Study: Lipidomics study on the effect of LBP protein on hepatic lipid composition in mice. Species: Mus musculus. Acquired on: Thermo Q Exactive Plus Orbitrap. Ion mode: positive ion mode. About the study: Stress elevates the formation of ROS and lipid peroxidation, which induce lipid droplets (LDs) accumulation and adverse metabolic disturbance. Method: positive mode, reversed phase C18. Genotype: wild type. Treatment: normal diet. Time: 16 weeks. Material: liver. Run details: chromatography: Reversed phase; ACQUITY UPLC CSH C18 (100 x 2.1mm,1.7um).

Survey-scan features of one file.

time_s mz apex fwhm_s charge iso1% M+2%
835 227.0619 1.4e5 6 - - -
835 294.8671 1.1e5 235 - - -
835 414.8700 1.1e5 87 - - -
835 397.2967 6.3e4 148 - - -
835 259.1189 6.2e4 111 - - -
835 265.1446 5.8e4 72 - - -
835 282.2522 5.8e4 68 - - -
835 360.9922 5.7e4 48 - - -
836 834.6835 5.2e5 7 1 53 -
836 817.7196 1.4e5 7 - - -
836 232.1169 1.2e5 373 - - -
836 218.9208 9.6e4 199 - - -
836 418.3183 6.3e4 11 - - -
836 312.2631 6.3e4 88 - - -
836 289.1811 5.6e4 19 - - -
838 314.2423 6.7e4 56 - - -
838 243.1966 5.6e4 11 - - -
841 648.6332 2.2e5 7 - - -
841 656.5861 1.5e5 33 1 52 -
842 682.6022 1.0e5 12 - - -
842 661.5418 7.5e4 14 - - -
842 911.7353 5.8e4 7 - - -
845 773.6303 3.2e5 8 1 52 -
845 768.6755 2.2e5 10 1 52 -
845 830.7266 1.4e5 8 - - -
845 687.5578 8.7e4 10 - - -
845 789.6045 8.7e4 10 - - -
845 302.3067 6.2e4 109 - - -
845 686.4443 5.9e4 24 - - -
845 467.3755 5.6e4 30 - - -
846 902.8202 5.4e5 10 - - -
846 852.8057 4.9e5 6 1 49 -
846 850.7895 3.8e5 6 1 43 -
846 880.8365 3.5e5 6 1 52 -
846 213.1649 2.4e5 6 - - -
846 201.1648 1.7e5 6 - - -
846 268.2199 9.0e4 6 - - -
846 855.7444 6.5e4 10 - - -
848 799.6466 1.9e5 15 1 59 -
848 794.6912 1.2e5 14 1 81 -
848 488.8752 6.4e4 103 - - -
850 672.6306 1.9e5 5 - - -
850 650.6490 1.6e5 5 1 49 -
853 658.6157 2.1e5 7 - - -
854 835.6049 5.5e5 7 1 64 25
854 819.6303 4.6e5 7 1 51 -
854 817.6152 2.8e5 7 1 58 -
854 624.6329 2.6e5 7 1 40 -
854 646.6151 2.2e5 7 - - -
854 833.5889 9.5e4 6 - - -
854 352.8991 7.8e4 217 - - -
854 430.8421 6.9e4 101 - - -
860 1444.4085 2.5e5 6 1 86 -
861 909.7202 1.6e5 19 1 64 -
863 623.6849 9.3e5 7 1 49 -
863 594.6328 7.9e5 7 - - -
863 595.6300 6.3e5 7 1 35 -
863 369.3009 5.6e4 25 - - -
864 636.6327 9.5e5 7 1 44 -
864 558.5611 7.9e5 7 1 43 -
864 618.6218 4.0e5 7 1 46 -
864 580.6169 3.6e5 7 - - -
864 494.5318 2.8e5 5 - - -
864 574.5352 1.5e5 5 - - -
864 674.5882 1.1e5 5 - - -
866 881.7607 1.0e6 5 1 53 27
866 226.9526 8.4e5 240 - - -
866 879.7447 6.7e5 5 1 66 -
866 577.5213 4.0e5 5 - - -
866 857.7610 3.7e5 5 - - -
866 905.7632 3.0e5 8 - - -
866 855.7447 2.8e5 5 - - -
866 904.7632 1.7e5 19 - - -
866 482.5320 1.2e5 5 - - -
866 285.1709 7.4e4 306 - - -
866 373.3119 7.3e4 127 - - -
866 527.4378 6.7e4 32 - - -
866 476.3088 6.1e4 141 - - -
866 230.2490 5.7e4 37 - - -
867 362.8675 7.6e4 117 - - -
867 300.2630 7.6e4 124 - - -
867 216.1242 6.5e4 243 - - -
867 249.1497 6.4e4 182 - - -
867 204.1241 6.2e4 164 - - -
867 219.1390 5.7e4 58 - - -
867 207.1027 5.6e4 120 - - -
870 482.9562 6.8e5 7 2 56 -
872 647.5623 6.1e5 8 1 40 -
872 663.5362 1.6e5 8 1 31 -
872 715.5492 6.0e4 7 - - -
874 413.8868 7.2e4 106 - - -
875 662.7569 1.5e5 7 - - -
875 297.1710 7.1e4 335 - - -
876 876.8045 8.2e5 6 1 55 -
876 874.7886 6.3e5 6 1 65 -
876 1021.3098 5.9e5 7 - - -
876 902.8198 2.8e5 4 - - -
876 848.7730 1.9e5 8 - - -
876 245.0668 1.9e5 6 - - -
876 245.5666 1.8e5 6 - - -
876 278.8945 1.7e5 242 - - -
876 904.8335 1.7e5 7 - - -
876 247.1703 6.6e4 200 - - -
876 360.2760 6.3e4 208 - - -
878 340.2946 6.9e4 18 - - -
878 295.1552 6.9e4 88 - - -
878 311.1865 6.1e4 19 - - -
878 388.2707 6.1e4 17 - - -
879 269.2271 2.3e5 8 - - -
879 373.9647 8.2e4 233 - - -
879 216.1606 6.2e4 117 - - -
879 272.2231 5.6e4 18 - - -
881 909.7203 9.2e4 5 - - -
888 874.7900 8.8e5 6 1 63 -
888 902.8210 4.1e5 6 1 63 -
888 690.5851 3.3e5 8 1 45 -
888 850.7896 3.1e5 6 1 60 -
888 848.7747 2.8e5 6 - - -
888 904.8355 2.8e5 6 - - -
888 897.7344 2.7e5 4 - - -
888 711.5152 1.2e5 8 - - -
889 699.5998 3.1e5 8 1 47 -
889 695.5412 1.3e5 7 1 40 -
889 718.6187 9.6e4 8 - - -
890 721.5816 3.0e5 8 1 53 -
890 800.7205 7.6e4 8 - - -
890 710.6334 7.2e4 35 - - -
890 550.5953 6.3e4 7 - - -
892 688.6042 2.5e5 7 - - -
892 736.6491 1.5e5 7 1 50 -
893 741.6032 9.3e4 6 - - -
896 911.7343 9.1e4 14 1 65 -
896 906.7802 8.1e4 12 - - -
897 874.7900 9.7e5 5 1 58 -
897 795.6331 4.7e5 7 1 59 -
897 902.8205 4.3e5 5 1 71 -
897 840.6917 3.5e5 7 1 58 -
897 850.7896 3.4e5 5 1 56 -
897 848.7746 3.2e5 5 - - -
897 904.8354 3.1e5 5 - - -
897 833.5891 2.9e5 7 - - -
897 881.8394 1.7e5 5 - - -
897 907.7807 1.4e5 10 - - -
897 684.6173 1.4e5 10 - - -
897 689.5728 9.3e4 11 - - -
897 712.6477 6.1e4 15 - - -
899 362.8547 6.0e4 102 - - -
905 686.6467 1.4e5 12 - - -
908 652.6641 1.8e5 6 - - -
910 216.9238 2.7e5 192 - - -
910 420.8871 1.0e5 174 - - -
910 277.1810 6.8e4 48 - - -
910 272.2231 6.4e4 30 - - -
910 342.2651 6.4e4 32 - - -
910 462.3448 6.3e4 29 - - -
910 513.8449 5.6e4 15 - - -
910 260.1868 5.6e4 55 - - -
910 311.1866 5.6e4 23 - - -
911 1095.3297 6.8e5 7 - - -
911 881.7609 4.1e5 6 1 59 -
911 874.7894 2.9e5 8 - - -
911 242.9267 1.0e5 102 - - -
911 202.1083 9.4e4 11 - - -
911 346.8817 8.4e4 224 - - -
911 243.9429 7.6e4 168 - - -
911 888.7696 7.5e4 25 - - -
911 226.1813 6.7e4 168 - - -
911 227.1653 6.5e4 181 - - -
911 387.3275 6.1e4 158 - - -
911 264.2416 6.0e4 117 - - -
911 520.3353 5.9e4 68 - - -
911 241.1080 5.7e4 21 - - -
911 425.3281 5.7e4 53 - - -
911 640.5539 5.6e4 22 - - -
912 977.7308 2.1e5 4 - - -
912 972.7755 2.1e5 8 - - -
912 308.8597 1.4e5 170 - - -
912 414.2718 6.6e4 139 - - -
912 273.1708 6.1e4 147 - - -
912 560.4188 5.8e4 15 - - -
912 221.1911 5.8e4 93 - - -
912 299.1500 5.6e4 55 - - -
917 564.6107 1.4e5 12 - - -
918 522.5638 8.9e5 6 1 34 -
918 508.5480 1.1e5 10 - - -
919 893.7253 1.5e5 8 1 64 -
921 985.7160 6.5e5 7 1 69 24
921 980.7607 3.7e5 8 1 63 -
921 1445.9515 2.4e5 8 1 80 34
921 963.7331 1.9e5 5 1 63 -
921 578.6265 1.1e5 5 - - -
922 510.5636 4.3e5 7 - - -
922 1440.9974 3.6e5 10 1 83 42
922 1001.6901 2.9e5 7 1 62 -
922 573.4913 1.7e5 10 1 44 -
922 1423.9696 1.0e5 7 1 114 -
922 1021.7869 7.7e4 5 - - -
923 690.7888 6.9e5 7 1 54 -
923 1022.7851 1.3e5 7 1 56 -
923 1008.7887 1.2e5 7 - - -
923 246.1711 5.9e4 36 - - -
925 1449.9859 8.9e5 7 1 93 47
925 1515.9315 3.4e5 8 1 87 46
925 639.4997 1.1e5 7 - - -
925 1487.9361 1.0e5 6 - - -
925 436.3441 9.0e4 76 - - -
925 894.7463 6.6e4 14 - - -
925 236.1686 6.3e4 24 - - -
925 251.1289 5.8e4 81 - - -
926 902.8207 7.7e5 6 1 68 -
926 1493.9483 6.7e5 7 1 91 40
926 904.8354 5.9e5 6 1 52 -
926 881.7613 5.8e5 6 1 60 -
926 880.8359 5.7e5 6 1 56 -
926 879.7456 4.8e5 6 1 63 -
926 900.8047 4.4e5 8 - - -
926 850.7893 4.3e5 6 1 71 -
926 848.7740 4.2e5 8 - - -
926 942.7587 1.9e5 11 1 81 -
926 907.7766 1.9e5 10 - - -
926 947.7142 1.6e5 8 1 80 -
926 856.7490 1.2e5 8 - - -
926 712.6483 1.2e5 23 - - -
926 908.8667 1.2e5 19 - - -
926 884.7797 1.0e5 14 - - -
926 1495.0451 9.6e4 10 1 94 -
926 886.7957 9.0e4 46 - - -
926 1509.9185 8.3e4 6 1 121 -
926 302.3066 7.3e4 54 - - -
926 239.1501 7.2e4 310 - - -
926 210.0806 6.7e4 18 - - -
926 366.1106 6.3e4 51 - - -
926 619.5310 6.3e4 59 - - -
926 393.1022 6.0e4 25 - - -
926 873.7347 5.8e4 23 - - -
928 992.7758 1.6e5 6 - - -
928 235.1340 6.4e4 138 - - -
929 738.6646 2.5e5 8 1 51 26
929 743.6203 2.1e5 6 - - -
929 692.6015 1.9e5 6 - - -
929 666.5864 1.8e5 6 - - -
929 997.7309 1.5e5 6 - - -
929 897.7500 9.1e4 26 - - -
930 717.6035 7.3e4 17 - - -
932 764.6799 1.8e5 7 1 51 -
932 1493.0281 1.6e5 7 1 87 -
932 769.6359 1.4e5 6 - - -
932 1498.9876 1.0e5 6 - - -
932 625.5226 7.1e4 6 - - -
933 895.7421 2.1e5 19 - - -
935 1169.3475 7.3e5 5 - - -
935 397.3119 1.0e5 192 - - -
935 249.2225 8.5e4 281 - - -
935 351.2544 7.6e4 112 - - -
935 584.4761 7.4e4 112 - - -
935 314.2421 7.0e4 14 - - -
935 252.2332 5.7e4 11 - - -
936 902.8197 2.7e5 10 - - -
936 600.5242 1.9e5 11 - - -
936 489.4002 9.0e4 81 - - -
936 214.1812 8.4e4 214 - - -
936 469.3547 8.1e4 98 - - -
936 891.7877 8.0e4 25 1 85 -
936 518.3724 7.3e4 153 - - -
936 283.1765 6.7e4 26 - - -
936 478.3913 6.2e4 33 - - -
936 205.0868 6.0e4 14 - - -
936 312.8897 5.9e4 11 - - -
936 316.2131 5.7e4 26 - - -
937 500.3972 7.8e4 113 - - -
937 201.1131 7.0e4 113 - - -
937 280.8914 6.1e4 17 - - -
937 439.3437 6.0e4 14 - - -
937 918.8123 5.9e4 19 - - -
939 896.7432 1.1e5 15 - - -
939 537.1689 6.0e4 163 - - -
940 866.7839 8.1e4 22 - - -
941 968.7747 2.8e5 7 1 84 31
941 973.7314 2.8e5 6 1 80 -
941 751.5658 1.5e5 46 - - -
941 261.1323 1.1e5 30 - - -
941 816.7106 9.7e4 14 - - -
941 821.6668 8.6e4 14 - - -
941 795.6518 6.4e4 11 - - -
941 527.4375 6.2e4 18 - - -
943 1443.0120 1.7e5 8 1 80 -
943 476.3086 8.1e4 69 - - -
943 573.9028 5.6e4 28 - - -
944 842.7277 1.6e5 11 1 71 -
944 847.6818 1.4e5 8 1 61 -
944 890.7840 1.2e5 25 - - -
944 1447.9669 1.1e5 7 1 88 -
946 1473.9826 6.9e5 7 1 91 46
946 599.5066 6.3e5 8 - - -
946 601.5230 5.5e5 8 1 42 -
946 868.7431 5.5e5 8 1 64 -
946 873.6974 4.8e5 8 1 53 -
946 1452.0015 3.6e5 7 1 83 -
946 892.7435 3.4e5 5 1 60 -
946 1495.9610 3.3e5 7 1 79 44
946 897.6985 3.0e5 5 1 66 -
946 1517.9488 2.0e5 7 1 77 -
946 889.6727 1.5e5 7 1 62 -
946 913.6721 8.9e4 7 - - -
946 293.1759 5.9e4 194 - - -
946 242.9265 5.9e4 19 - - -
947 918.7592 8.5e5 8 1 69 -
947 923.7148 7.0e5 7 1 67 -
947 939.6881 2.9e5 7 1 66 -
947 872.7410 5.7e4 14 - - -
947 342.2649 5.6e4 5 - - -
948 1495.0453 2.0e5 7 1 67 49
948 1499.9961 1.3e5 5 1 78 -
948 627.5395 9.3e4 11 - - -
950 900.7174 5.6e5 7 - - -
950 915.6880 2.7e5 7 - - -
951 965.7039 4.7e5 6 1 77 -
951 972.8049 2.2e5 7 1 79 -
951 446.3499 6.1e4 215 - - -
952 769.5999 7.2e4 11 - - -
954 876.8048 5.4e5 6 1 57 -
954 874.7882 3.9e5 6 - - -
954 345.8990 1.4e5 253 - - -
954 243.9427 7.7e4 57 - - -
954 686.4445 6.2e4 94 - - -
954 355.3415 5.8e4 23 - - -
955 1244.3651 9.4e5 5 1 106 98
955 1243.3666 4.8e5 5 - - -
955 968.7748 4.1e5 5 1 85 -
955 871.7435 1.2e5 26 - - -
955 216.1604 6.3e4 34 - - -
955 315.2543 6.0e4 23 - - -
955 413.8868 6.0e4 32 - - -
955 681.4893 5.7e4 15 - - -
955 235.1338 5.7e4 30 - - -
957 550.5946 7.9e5 5 - - -
957 303.1305 7.6e4 22 - - -
957 230.2489 5.9e4 28 - - -
958 924.7820 1.3e5 17 - - -
958 227.1652 7.0e4 29 - - -
959 740.6798 2.8e5 7 1 39 -
959 413.2681 2.4e5 257 - - -
959 766.6957 2.3e5 10 1 57 -
959 771.6514 2.0e5 6 1 60 -
959 745.6352 1.9e5 7 - - -
959 944.7096 6.9e4 7 - - -
961 906.7593 1.2e5 4 1 73 -
962 927.7328 4.9e5 14 1 41 -
962 538.5948 3.8e5 6 - - -
962 792.7113 3.2e5 10 1 55 -
962 942.7072 3.1e5 6 - - -
962 797.6669 2.7e5 7 1 55 -
962 950.8055 1.1e5 14 - - -
962 1497.9748 9.2e4 7 - - -
962 771.6139 8.2e4 8 - - -
962 366.1106 6.2e4 10 - - -
962 397.2965 5.9e4 15 - - -
963 818.7273 7.9e5 7 1 57 23
963 823.6827 6.0e5 7 1 57 -
963 601.5230 3.4e5 10 1 43 -
963 1471.0427 3.4e5 8 1 79 34
963 1475.9976 2.1e5 7 1 77 43
963 839.6571 1.5e5 6 - - -
963 1454.0153 9.7e4 6 - - -
963 1445.0287 8.1e4 6 - - -
965 915.6880 3.1e5 15 1 58 -
965 455.3386 6.1e4 19 - - -
965 627.5406 5.7e4 6 - - -
966 694.6171 8.9e5 5 1 48 13
966 970.7904 5.4e5 5 1 81 -
966 975.7465 4.8e5 5 1 64 -
966 965.7041 3.3e5 5 - - -
966 865.6718 3.2e5 8 1 48 18
966 699.5712 2.5e5 5 - - -
966 722.6503 2.2e5 5 - - -
966 892.7996 1.6e5 5 - - -
966 928.8353 8.9e4 5 - - -
966 350.2556 6.8e4 75 - - -
966 560.4186 6.0e4 18 - - -
966 273.1707 5.8e4 7 - - -
968 891.6877 7.8e5 10 1 61 29
968 894.8131 1.4e5 7 1 48 -
968 327.2907 6.3e4 81 - - -
969 954.8515 1.4e5 10 1 65 -
969 940.8370 1.3e5 11 1 87 -
970 917.7027 9.2e5 7 1 62 -
970 1318.3840 9.1e5 4 1 119 106
970 966.8533 1.7e5 6 - - -
970 572.4911 1.1e5 219 - - -
970 283.1550 9.0e4 69 - - -
970 225.1860 8.7e4 127 - - -
970 208.1341 8.3e4 90 - - -
970 273.1345 7.5e4 299 - - -
970 414.2714 7.3e4 44 - - -
970 258.2072 6.5e4 8 - - -
970 285.1707 6.4e4 21 - - -
970 303.1304 5.8e4 14 - - -
972 926.8120 2.4e5 10 - - -
972 980.8680 2.4e5 8 1 69 -
972 882.7613 2.1e5 10 - - -
